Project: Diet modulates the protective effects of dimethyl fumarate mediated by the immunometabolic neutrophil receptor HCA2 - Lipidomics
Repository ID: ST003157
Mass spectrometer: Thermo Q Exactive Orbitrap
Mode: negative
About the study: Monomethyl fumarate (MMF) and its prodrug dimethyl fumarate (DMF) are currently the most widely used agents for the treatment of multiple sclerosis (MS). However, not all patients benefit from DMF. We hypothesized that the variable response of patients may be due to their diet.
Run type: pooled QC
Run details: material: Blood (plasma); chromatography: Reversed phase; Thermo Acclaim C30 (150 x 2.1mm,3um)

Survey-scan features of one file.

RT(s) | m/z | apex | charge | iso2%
1237 | 1325.883 | 4.3e4 | 1 | 39
1237 | 878.816 | 3.9e4 | 1 | -
1240 | 1163.895 | 6.6e4 | 1 | 30
1240 | 379.157 | 5.4e4 | - | -
1240 | 1257.895 | 4.8e4 | 1 | -
1240 | 1231.880 | 3.2e4 | 1 | -
1242 | 1095.908 | 2.0e5 | 1 | 27
1242 | 966.851 | 1.1e5 | 1 | -
1242 | 339.200 | 1.1e5 | - | -
1242 | 1069.889 | 3.6e4 | 1 | -
1242 | 607.605 | 3.2e4 | 1 | -
1245 | 293.176 | 1.7e5 | 1 | -
1245 | 1053.886 | 1.2e5 | 1 | 26
1245 | 927.767 | 4.6e4 | - | -
1248 | 1004.866 | 6.8e4 | 1 | -
1248 | 621.620 | 4.5e4 | 1 | -
1248 | 943.855 | 3.4e4 | - | -
1250 | 930.851 | 1.7e5 | 1 | -
1250 | 429.151 | 8.0e4 | - | -
1250 | 961.788 | 3.9e4 | - | -
1250 | 393.172 | 3.4e4 | - | -
1253 | 980.867 | 3.8e5 | 1 | 27
1253 | 378.154 | 1.4e5 | - | -
1253 | 497.139 | 9.6e4 | - | -
1253 | 904.836 | 9.6e4 | - | -
1253 | 970.834 | 5.2e4 | 1 | -
1253 | 1456.025 | 4.3e4 | 1 | -
1253 | 453.926 | 3.3e4 | - | -
1256 | 724.874 | 5.2e5 | 1 | 5
1256 | 602.914 | 4.7e5 | 1 | 5
1256 | 534.926 | 3.7e5 | 1 | 4
1256 | 670.902 | 3.3e5 | 1 | -
1256 | 792.861 | 3.1e5 | 1 | -
1256 | 578.870 | 2.9e5 | - | -
1256 | 738.889 | 2.5e5 | 1 | -
1256 | 646.857 | 2.2e5 | - | -
1256 | 510.882 | 2.2e5 | - | -
1256 | 806.877 | 1.9e5 | 1 | -
1256 | 860.849 | 1.9e5 | 1 | -
1256 | 714.845 | 1.9e5 | - | -
1256 | 384.935 | 1.5e5 | - | -
1256 | 466.938 | 1.5e5 | - | -
1256 | 874.865 | 1.3e5 | - | -
1256 | 782.832 | 1.3e5 | - | -
1256 | 605.889 | 1.1e5 | - | -
1256 | 565.126 | 1.1e5 | 1 | -
1256 | 537.901 | 1.0e5 | - | -
1256 | 592.885 | 1.0e5 | - | -
1256 | 633.114 | 9.7e4 | 1 | -
1256 | 580.867 | 9.2e4 | - | -
1256 | 996.824 | 9.1e4 | - | -
1256 | 701.101 | 9.0e4 | 1 | -
1256 | 728.860 | 8.8e4 | - | -
1256 | 616.930 | 8.6e4 | - | -
1256 | 660.873 | 8.5e4 | - | -
1256 | 630.887 | 8.4e4 | - | -
1256 | 850.820 | 8.0e4 | - | -
1256 | 648.855 | 7.7e4 | - | -
1256 | 684.917 | 7.5e4 | - | -
1256 | 698.874 | 7.4e4 | - | -
1256 | 524.897 | 7.1e4 | - | -
1256 | 512.879 | 7.1e4 | - | -
1256 | 796.848 | 7.1e4 | - | -
1256 | 632.925 | 7.0e4 | - | -
1256 | 769.089 | 7.0e4 | - | -
1256 | 673.877 | 7.0e4 | - | -
1256 | 918.808 | 7.0e4 | - | -
1256 | 752.904 | 6.6e4 | - | -
1256 | 548.942 | 6.4e4 | - | -
1256 | 766.862 | 6.0e4 | - | -
1256 | 1064.811 | 5.9e4 | - | -
1256 | 564.937 | 5.9e4 | - | -
1256 | 716.843 | 5.8e4 | - | -
1256 | 562.899 | 5.7e4 | - | -
1256 | 741.864 | 5.6e4 | - | -
1256 | 837.077 | 5.5e4 | - | -
1256 | 442.894 | 5.2e4 | - | -
1256 | 864.836 | 5.2e4 | - | -
1256 | 820.892 | 5.2e4 | - | -
1256 | 932.821 | 5.1e4 | - | -
1256 | 700.912 | 5.0e4 | - | -
1256 | 568.840 | 4.9e4 | - | -
1256 | 598.853 | 4.9e4 | - | -
1256 | 619.904 | 4.8e4 | - | -
1256 | 1078.828 | 4.7e4 | - | -
1256 | 784.830 | 4.7e4 | - | -
1256 | 946.837 | 4.6e4 | 1 | 47
1256 | 1132.798 | 4.5e4 | - | -
1256 | 986.796 | 4.5e4 | - | -
1256 | 469.913 | 4.4e4 | - | -
1256 | 351.134 | 4.3e4 | - | -
1256 | 496.949 | 4.2e4 | - | -
1256 | 636.829 | 4.2e4 | - | -
1256 | 694.864 | 4.1e4 | - | -
1256 | 626.875 | 4.0e4 | - | -
1256 | 712.890 | 4.0e4 | - | -
1256 | 888.881 | 4.0e4 | - | -
1256 | 834.850 | 4.0e4 | - | -
1256 | 906.850 | 4.0e4 | - | -
1256 | 905.064 | 3.8e4 | - | -
1256 | 594.882 | 3.8e4 | - | -
1256 | 666.841 | 3.8e4 | - | -
1256 | 809.851 | 3.7e4 | - | -
1256 | 558.887 | 3.7e4 | - | -
1256 | 551.917 | 3.7e4 | - | -
1256 | 780.877 | 3.7e4 | - | -
1256 | 398.951 | 3.6e4 | - | -
1256 | 612.869 | 3.5e4 | - | -
1256 | 646.941 | 3.4e4 | - | -
1256 | 920.816 | 3.3e4 | - | -
1256 | 852.818 | 3.3e4 | - | -
1256 | 762.850 | 3.3e4 | - | -
1256 | 1054.782 | 3.2e4 | - | -
1256 | 772.805 | 3.2e4 | - | -
1256 | 748.843 | 3.1e4 | - | -
1256 | 644.902 | 3.1e4 | - | -
1256 | 830.839 | 3.1e4 | - | -
1259 | 956.867 | 2.7e5 | 1 | -
1259 | 704.818 | 4.3e4 | - | -
1259 | 1006.878 | 3.9e4 | 1 | -
1262 | 918.850 | 7.3e4 | - | -
1262 | 944.865 | 5.5e4 | 1 | -
1262 | 1109.922 | 5.2e4 | 1 | -
1264 | 903.766 | 6.8e4 | 1 | 19
1264 | 759.724 | 4.4e4 | - | -
1264 | 589.593 | 3.6e4 | - | -
1266 | 1191.923 | 5.5e4 | 1 | 30
1269 | 1418.100 | 5.5e4 | 1 | 53
1272 | 1123.936 | 2.9e5 | 1 | 28
1272 | 932.866 | 1.9e5 | 1 | -
1272 | 958.881 | 1.8e5 | 1 | -
1272 | 1097.920 | 8.2e4 | 1 | 26
1272 | 635.635 | 3.8e4 | 1 | -
1280 | 649.651 | 5.1e4 | 1 | 13
1280 | 946.881 | 4.8e4 | 1 | -
1280 | 663.667 | 3.9e4 | - | -
1283 | 565.126 | 6.0e4 | - | -
1283 | 326.188 | 3.7e4 | - | -
1283 | 787.755 | 3.2e4 | 1 | -
1285 | 656.886 | 2.0e5 | 1 | -
1285 | 724.874 | 1.5e5 | - | -
1285 | 578.869 | 1.2e5 | - | -
1285 | 311.169 | 1.1e5 | - | -
1285 | 670.902 | 1.1e5 | - | -
1285 | 510.881 | 9.0e4 | - | -
1285 | 792.861 | 8.9e4 | - | -
1285 | 378.153 | 8.0e4 | - | -
1285 | 646.857 | 7.1e4 | - | -
1285 | 738.889 | 7.0e4 | - | -
1285 | 714.845 | 5.9e4 | - | -
1285 | 860.849 | 5.8e4 | - | -
1285 | 806.877 | 5.7e4 | - | -
1285 | 633.114 | 5.0e4 | - | -
1285 | 874.865 | 4.5e4 | - | -
1285 | 928.836 | 4.2e4 | - | -
1285 | 592.885 | 3.8e4 | - | -
1285 | 580.867 | 3.7e4 | - | -
1285 | 297.153 | 3.6e4 | - | -
1285 | 942.852 | 3.6e4 | - | -
1285 | 782.832 | 3.5e4 | - | -
1285 | 996.825 | 3.3e4 | - | -
1285 | 512.878 | 3.2e4 | - | -
1285 | 524.897 | 3.1e4 | - | -
1285 | 660.873 | 3.1e4 | - | -
1288 | 1486.163 | 1.4e5 | 1 | 59
1288 | 960.894 | 7.0e4 | 1 | -
1299 | 677.682 | 4.8e4 | 1 | -
1299 | 353.201 | 3.2e4 | - | -
1299 | 265.148 | 3.1e4 | - | -
1302 | 378.154 | 9.4e4 | 1 | -
1302 | 1554.228 | 8.2e4 | 1 | 56
1302 | 686.426 | 3.9e4 | - | -
1302 | 798.551 | 3.8e4 | 1 | -
1302 | 351.135 | 3.7e4 | - | -
1302 | 714.457 | 3.7e4 | - | -
1302 | 676.397 | 3.4e4 | - | -
1305 | 602.914 | 4.2e5 | 1 | 4
1305 | 792.861 | 4.0e5 | 1 | 6
1305 | 738.890 | 3.1e5 | 1 | -
1305 | 670.902 | 3.0e5 | 1 | -
1305 | 534.926 | 2.9e5 | 1 | -
1305 | 646.857 | 2.7e5 | - | -
1305 | 578.870 | 2.7e5 | - | -
1305 | 806.877 | 2.4e5 | 1 | -
1305 | 860.849 | 2.4e5 | 1 | -
1305 | 714.845 | 2.2e5 | - | -
1305 | 325.185 | 1.9e5 | - | -
1305 | 510.882 | 1.9e5 | - | -
1305 | 928.837 | 1.8e5 | 1 | -
1305 | 874.865 | 1.8e5 | 1 | -
1305 | 782.833 | 1.8e5 | - | -
1305 | 942.853 | 1.4e5 | - | -
1305 | 850.820 | 1.3e5 | - | -
1305 | 316.948 | 1.2e5 | - | -
1305 | 384.936 | 1.2e5 | - | -
1305 | 996.825 | 1.2e5 | 1 | -
1305 | 605.889 | 1.1e5 | - | -
1305 | 660.873 | 1.1e5 | - | -
1305 | 592.885 | 1.0e5 | - | -
1305 | 728.860 | 1.0e5 | - | -
